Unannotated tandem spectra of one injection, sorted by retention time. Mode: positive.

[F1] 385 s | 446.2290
#mass/charge|INTENSITY
153.0732|70
190.0442|93
193.0576|78
237.1060|100
266.1161|74
317.8816|70
328.6991|89
379.9763|74
383.1587|63
384.8763|65
388.8889|80
424.1777|76

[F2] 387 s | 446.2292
#mass/charge|INTENSITY
99.8964|81
104.0118|74
225.1281|66
248.8849|68
268.9674|100
271.0998|66
288.9183|68
316.0245|72
330.0133|77
377.2417|91
380.2357|66
388.9001|77
395.2369|74
406.1768|75
410.1050|74
414.2386|81
417.0423|75
421.8480|77
443.3440|83

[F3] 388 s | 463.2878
#mass/charge|INTENSITY
127.0346|79
133.0876|54
156.0744|71
156.1017|63
163.0885|93
165.9425|53
220.1007|60
221.0910|54
223.0009|56
230.8647|79
232.9257|56
242.9734|54
253.8609|65
255.1500|63
255.9326|65
259.0753|54
281.2700|96
287.1685|68
308.9039|59
322.0570|71
337.1586|100
338.1617|56
340.9195|68
346.9061|68
350.8987|73
350.9845|53
376.3568|63
386.0909|60
403.3697|63
417.1275|53
419.8432|63
427.3350|60
433.8105|53
436.4343|62
443.3300|62
461.2460|63

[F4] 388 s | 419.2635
#mass/charge|INTENSITY
133.0830|70
149.0248|74
183.0230|81
281.8276|74
288.9284|74
293.1361|96
294.1378|87
298.2824|72
333.3661|100
353.4198|70
355.2592|68
383.3934|87
411.2947|87
417.2779|75

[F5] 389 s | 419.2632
#mass/charge|INTENSITY
103.0013|85
133.0853|100
186.9206|79
224.9368|85
226.9441|75
258.8829|81
283.9028|90
293.1758|89
294.1854|71
303.1035|90
347.8963|79
350.9116|89
361.2221|85
361.3583|94
392.2312|81
399.3065|67
415.0892|79
417.1457|81
417.2614|85

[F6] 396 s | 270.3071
#mass/charge|INTENSITY
97.1014|87
105.9367|81
109.1273|67
141.1292|100
142.0504|67
148.1176|75
152.9400|90
155.0121|73
158.9584|83
170.1271|83
184.0368|96
199.1188|87
205.1968|79
214.9172|69
247.0769|67

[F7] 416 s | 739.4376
#mass/charge|INTENSITY
151.0825|5
220.1746|7
226.9534|6
252.1294|5
262.9338|7
288.1589|6
289.1552|6
295.9703|5
356.9044|5
370.2248|10
397.2478|9
414.8261|5
451.4929|6
480.6945|5
517.3000|6
529.3249|5
558.1694|5
588.5380|5
612.3647|8
613.3621|8
626.0490|5
626.3795|100
627.3820|38
628.3743|13
633.4557|6
637.7609|5
639.4025|6
640.4083|6
655.7858|6
656.7635|5
657.2788|5
659.5463|5
661.0908|5
670.3545|5
712.4671|6
734.2957|5

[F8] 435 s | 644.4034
#mass/charge|INTENSITY
117.0913|34
133.0855|48
203.1410|43
208.1240|35
226.9528|100
235.1333|42
236.9679|41
288.9354|35
301.2703|41
302.8926|39
305.1622|34
338.1657|42
363.9437|49
369.8871|35
373.8979|36
419.2839|65
420.2852|87
420.8678|35
421.2884|43
431.3175|60
442.9785|45
444.7731|35
445.1972|35
457.2926|35
462.8122|37
475.3077|46
508.1564|35
509.7728|35
510.8699|40
541.8152|38
567.7510|35
570.2719|40
590.4373|51
627.4194|38
641.9044|40
642.4744|38

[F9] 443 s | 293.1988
#mass/charge|INTENSITY
78.0504|48
90.9786|48
102.0908|55
117.1562|42
142.1209|40
158.9700|99
159.0830|43
160.1339|100
194.1380|56
197.0243|46
198.0313|47
214.9384|74
215.0288|63
215.9842|41
216.0310|67
232.1071|38
247.8350|44
248.9642|49
250.9434|44
264.8616|51
273.2230|57
277.1407|40
291.1584|33

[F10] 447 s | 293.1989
#mass/charge|INTENSITY
112.1082|40
132.9226|59
135.0443|49
158.9657|58
160.1327|100
161.1477|56
179.1133|50
214.0110|43
214.9183|47
217.0790|41
219.1660|43
226.9488|37
248.1384|58
253.9215|54
259.2070|56
273.2164|41
273.6950|56
283.0992|48
291.1538|93
291.1938|81

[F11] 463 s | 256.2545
#mass/charge|INTENSITY
118.9530|75
140.9096|76
173.0813|83
186.9266|100
188.9812|59
222.9954|97
240.2631|83

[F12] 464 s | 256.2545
#mass/charge|INTENSITY
125.0929|77
127.9493|61
130.1288|100
133.0970|79
135.0558|90
148.9958|82
158.1551|79
179.0706|65
187.0053|70
191.8261|63
203.9901|67
207.1748|77
214.9290|75
215.0283|68
217.7451|68
219.0039|93
219.1777|63
237.9156|68
253.3192|84
254.1530|65

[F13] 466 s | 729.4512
#mass/charge|INTENSITY
135.0490|4
138.0518|4
195.0650|4
283.9874|4
292.1871|6
322.9834|5
347.1940|4
354.1655|4
365.2190|4
384.2208|4
395.1426|5
399.2122|4
430.9435|4
507.9103|4
518.3108|5
519.3401|9
532.2870|4
549.9347|4
558.8148|6
579.3674|4
615.4435|6
616.3924|100
617.3967|15
618.3972|10
628.1133|5
629.4200|6
629.5328|4
631.4397|4
654.8075|4
657.7800|5
658.3824|4
681.6777|4
715.4943|4
725.5699|5
726.4493|4
727.4528|5

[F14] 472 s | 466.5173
#mass/charge|INTENSITY
136.0500|72
158.9648|59
164.0664|78
214.2500|61
242.2765|61
262.9311|63
264.9260|88
337.0946|81
367.3008|61
371.1595|69
393.0645|72
448.3866|58
463.7753|84
464.1926|56
464.3142|100

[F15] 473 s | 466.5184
#mass/charge|INTENSITY
158.9620|64
189.1588|54
199.0880|63
209.0265|47
214.9231|72
215.0107|58
226.1296|55
242.2903|100
243.9425|50
323.2226|51
325.2295|51
326.9978|50
333.9916|51
354.2924|64
365.1406|72
375.0147|58
388.8610|58
389.9685|55
399.1825|62
401.0230|46
428.2780|54
460.2083|59
463.8317|59

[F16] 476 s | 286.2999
#mass/charge|INTENSITY
48.9135|41
184.8807|48
210.1998|42
212.0245|54
220.9341|43
245.9335|41
251.1514|41
258.8904|48
266.1198|69
268.3046|59
279.1686|41
284.2928|100
284.3277|38

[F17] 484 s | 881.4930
#mass/charge|INTENSITY
126.0632|56
158.9611|40
226.9535|85
239.9896|35
332.9529|43
346.0402|41
362.2454|49
362.9276|54
453.2494|34
467.1562|35
469.2689|73
470.2585|37
490.8945|36
520.3385|41
535.0828|42
536.8614|39
539.7058|38
577.8597|42
592.1468|36
630.8102|45
647.2365|39
648.7867|38
676.8801|48
685.4456|35
696.4213|100
697.4471|36
698.4079|48
744.8408|40
745.8841|35
757.6930|49
765.7621|43
767.2719|40
787.2412|42
809.5139|67
810.5239|36
834.5022|35

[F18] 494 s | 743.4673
#mass/charge|INTENSITY
158.9654|32
188.8998|29
226.9516|42
263.1305|29
278.1694|26
298.1708|35
304.9691|37
344.1890|32
350.0179|38
370.2987|28
373.9537|43
437.1898|29
469.9278|36
494.5541|26
496.8361|26
534.8729|32
605.0378|36
609.4764|34
617.4077|30
628.8543|29
630.4156|100
631.3723|26
631.4131|51
654.7286|29
660.7005|27
675.1074|26
679.4790|26
683.2663|38
712.3006|34
712.8112|32
740.3688|36
741.4144|29

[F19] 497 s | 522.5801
#mass/charge|INTENSITY
220.9318|95
251.1512|100
269.3043|75
275.8959|78
319.1570|67
341.1814|83
388.8578|60
399.1209|72
430.0517|75
482.3639|72
482.8186|73
517.2015|67
519.3084|72
520.5757|55

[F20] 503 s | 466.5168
#mass/charge|INTENSITY
143.1081|52
211.1990|69
226.9495|62
271.3164|51
281.8448|84
287.1453|56
301.2117|70
320.8620|51
325.2513|54
355.2448|59
371.1668|66
416.3277|65
420.3333|68
428.3236|54
428.8757|54
463.3259|49
463.7849|100

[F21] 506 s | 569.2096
#mass/charge|INTENSITY
174.0226|42
209.0354|52
226.9525|100
243.1852|49
243.9428|42
324.8603|52
345.2369|53
352.8818|51
357.9057|51
362.9217|41
383.3084|55
385.0208|43
394.7826|47
403.3544|42
416.8804|54
430.9185|48
435.2062|49
441.3217|64
455.3076|46
469.2660|48
490.7750|45
499.1168|42
513.5053|51
525.3257|49
528.5237|46
563.4112|57
567.1826|42

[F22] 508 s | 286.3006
#mass/charge|INTENSITY
201.8894|35
202.0053|45
213.8859|42
219.0984|33
220.9301|23
226.9627|27
238.0049|38
244.1760|28
247.9567|28
253.9217|35
263.0698|33
268.3024|30
284.2948|100
284.3363|77

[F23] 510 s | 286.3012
#mass/charge|INTENSITY
52.9001|29
107.8919|34
149.1272|26
171.0294|27
187.0926|23
206.0649|26
220.9405|23
227.9833|25
243.1320|15
245.1006|25
269.3054|26
284.2924|100
284.3296|26

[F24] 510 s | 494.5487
#mass/charge|INTENSITY
226.9525|99
243.1136|50
270.1444|50
271.3156|39
274.2025|38
288.9224|100
337.8477|40
356.9087|38
393.8263|39
402.8350|42
424.1533|63
428.2332|43
446.7780|39
451.3033|43
485.3318|55
491.3001|41

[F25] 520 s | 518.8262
#mass/charge|INTENSITY
226.9479|49
270.3080|60
277.1801|100
280.9337|75
305.0828|59
314.8445|62
331.0707|56
370.1902|60
437.1593|51
499.0684|59
499.7044|48
502.5201|53
515.3575|38
516.5591|81
517.2197|52

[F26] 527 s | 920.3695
#mass/charge|INTENSITY
150.9356|75
226.9485|92
400.9269|71
442.8731|98
448.9081|73
453.1729|100
499.1468|75
513.8965|84
539.8658|78
541.4393|82
560.8476|73
576.8536|78
596.2806|86
674.2913|75
674.6480|86
726.2812|78
777.5965|78
785.8156|84
787.8296|67
805.4070|75
825.3601|71
867.2115|84
893.8519|84
916.2867|86
917.8672|86
918.4210|88
918.6679|86

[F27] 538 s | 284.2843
#mass/charge|INTENSITY
97.0976|73
102.0886|75
111.0864|80
149.1296|60
153.0584|73
155.1089|82
174.1039|82
211.1499|82
231.2827|62
234.8833|87
243.8899|72
247.2520|72
251.1731|62
264.0164|63
268.3019|60
276.9016|65
281.6912|100
282.2894|65

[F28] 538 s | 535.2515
#mass/charge|INTENSITY
100.0736|24
103.0561|30
151.0754|25
185.8939|41
206.8170|27
221.0973|30
222.1194|26
262.9212|25
265.9505|24
281.3072|32
282.3061|27
287.1758|24
336.9519|25
404.9228|32
430.2412|32
433.1990|27
437.2628|25
445.9411|23
446.2606|25
447.2177|100
461.2383|29
462.2426|26
470.3012|25
470.7804|27
480.8697|28
489.3430|27
506.2160|23
507.2614|32
510.2767|30
515.2420|22
516.2601|28
520.4787|25
521.4418|29
532.4200|41
533.3840|23
533.4446|32

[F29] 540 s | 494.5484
#mass/charge|INTENSITY
161.0796|32
198.0702|39
226.9535|100
240.2733|28
242.2840|52
248.9921|39
255.3000|43
288.9223|20
298.2900|31
356.8992|35
359.1458|30
362.9274|30
381.2937|27
402.6834|35
416.9172|35
430.7370|28
449.4704|28
468.4818|28
490.3036|35

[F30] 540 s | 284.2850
#mass/charge|INTENSITY
139.1081|82
146.1263|100
170.9149|83
187.1988|92
221.1862|58
241.1533|75
268.3039|83
269.1703|60
282.2294|53

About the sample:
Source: Cyanobacteria
Acquired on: maXis
Preparation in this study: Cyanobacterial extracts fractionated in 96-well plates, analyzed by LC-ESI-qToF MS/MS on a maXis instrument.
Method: LC-ESI-qToF MS/MS, maXis
Study: Cyanobacteria
Accession: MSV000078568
